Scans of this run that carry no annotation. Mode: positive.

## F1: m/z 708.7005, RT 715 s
top (> 50 %) at m/z 495.2661; 551.3263; 663.4527.
high (15–50 %) at m/z 439.2026; 496.2691; 552.3294; 607.3904; 664.4555.
mid (4–15 %) at m/z 226.9494; 383.1383; 440.2053; 497.2711; 553.3401; 608.3884; 665.4551; 695.9784.
low (≤ 4 %) at m/z 362.9241; 609.4031.

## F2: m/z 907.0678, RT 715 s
top (> 50 %) at m/z 226.9515.
high (15–50 %) at m/z 227.9524; 362.9236; 634.8746; 685.4218; 702.8583; 770.8450.
mid (4–15 %) at m/z 158.9639; 241.1068; 241.1748; 244.1619; 249.1480; 315.7173; 362.3406; 373.2380; 498.8964; 566.8839; 904.5530.

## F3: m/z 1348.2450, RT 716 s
top (> 50 %) at m/z 685.4360; 686.4386.
high (15–50 %) at m/z 687.4382.
mid (4–15 %) at m/z 226.9520; 294.9386; 430.9146; 566.8861; 948.0256; 1178.8005.
low (≤ 4 %) at m/z 174.9365; 243.9444; 437.1655; 488.8853; 498.9760; 606.3796; 684.3140; 746.6032; 1237.7526.

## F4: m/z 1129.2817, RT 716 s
top (> 50 %) at m/z 466.5342.
high (15–50 %) at m/z 467.5363.
mid (4–15 %) at m/z 226.9508; 362.9250; 685.4210.
low (≤ 4 %) at m/z 149.1312; 233.1070; 375.2665; 399.2057; 431.9230; 468.5427; 515.9083; 566.8220; 686.4600; 731.8029; 741.8917; 760.8106; 1046.2405.

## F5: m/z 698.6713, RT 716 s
top (> 50 %) at m/z 226.9511; 430.9129.
high (15–50 %) at m/z 158.9621; 498.9028; 566.8914; 634.8621; 695.9543; 696.4577.
mid (4–15 %) at m/z 243.1681; 321.2030; 362.9229; 439.1980; 566.9594; 669.8387; 685.4259; 685.7040; 696.1998; 696.9646.

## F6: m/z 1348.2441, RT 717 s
top (> 50 %) at m/z 685.4352.
high (15–50 %) at m/z 686.4379.
mid (4–15 %) at m/z 226.9529; 687.4391.
low (≤ 4 %) at m/z 242.9295; 362.9235; 377.2391; 430.9085; 437.6737; 669.1548; 681.6941; 688.4496; 688.5305; 689.5295; 776.9487; 995.1950; 1019.5834; 1136.7178.

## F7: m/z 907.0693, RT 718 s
top (> 50 %) at m/z 226.9504.
high (15–50 %) at m/z 241.1765; 362.9239; 430.9136; 500.9021; 566.8926; 634.8691; 702.8600; 770.8511.
mid (4–15 %) at m/z 158.9653; 243.1165; 245.0996; 294.9301; 531.1953; 567.8834; 583.2389; 726.0870; 754.2445.

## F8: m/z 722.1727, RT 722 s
top (> 50 %) at m/z 685.4363.
high (15–50 %) at m/z 686.4390.
mid (4–15 %) at m/z 718.8085; 719.8207.
low (≤ 4 %) at m/z 226.9509; 362.9286; 430.9154; 446.8817; 447.9039; 699.0558; 703.4669; 707.4822; 710.8892; 719.0736; 719.2874; 719.4872; 720.5422; 720.6402.

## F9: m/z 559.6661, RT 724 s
top (> 50 %) at m/z 123.1199; 135.0502; 158.9670; 175.0343; 252.9009; 284.8967; 352.8979; 367.8234; 371.1775; 376.8570; 422.8829; 434.8938; 489.4672; 516.5078; 524.3585; 538.5313; 549.8563; 557.4592.

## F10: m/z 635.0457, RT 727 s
top (> 50 %) at m/z 226.9511; 362.9282; 430.9150.
high (15–50 %) at m/z 158.9630; 294.9385; 498.9015.
mid (4–15 %) at m/z 170.1077; 226.2570; 227.9580; 301.2967; 363.9352; 431.9285; 483.5229; 499.9040; 533.5338; 566.8922; 598.3925; 633.4182.

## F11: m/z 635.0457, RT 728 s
top (> 50 %) at m/z 226.9523; 362.9283; 430.9146.
high (15–50 %) at m/z 158.9642; 294.9395; 566.8932; 633.4180.
mid (4–15 %) at m/z 90.9740; 162.0543; 217.2004; 227.9549; 254.2922; 475.3006; 482.5216; 498.8998; 598.8936; 599.4050; 632.4427.

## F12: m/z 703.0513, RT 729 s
top (> 50 %) at m/z 226.9503; 430.9135.
high (15–50 %) at m/z 158.9639; 362.9253; 431.9112; 498.8949.
mid (4–15 %) at m/z 226.9275; 227.9504; 265.9623; 266.1603; 275.1649; 287.1816; 294.9370; 432.9262; 494.5651; 566.8859; 634.8697; 701.4292.

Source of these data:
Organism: Cyanobacteria
Acquired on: maXis
Preparation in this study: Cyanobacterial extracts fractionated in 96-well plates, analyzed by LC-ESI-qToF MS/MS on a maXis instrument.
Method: LC-ESI-qToF MS/MS, maXis
Project: Cyanobacteria
MassIVE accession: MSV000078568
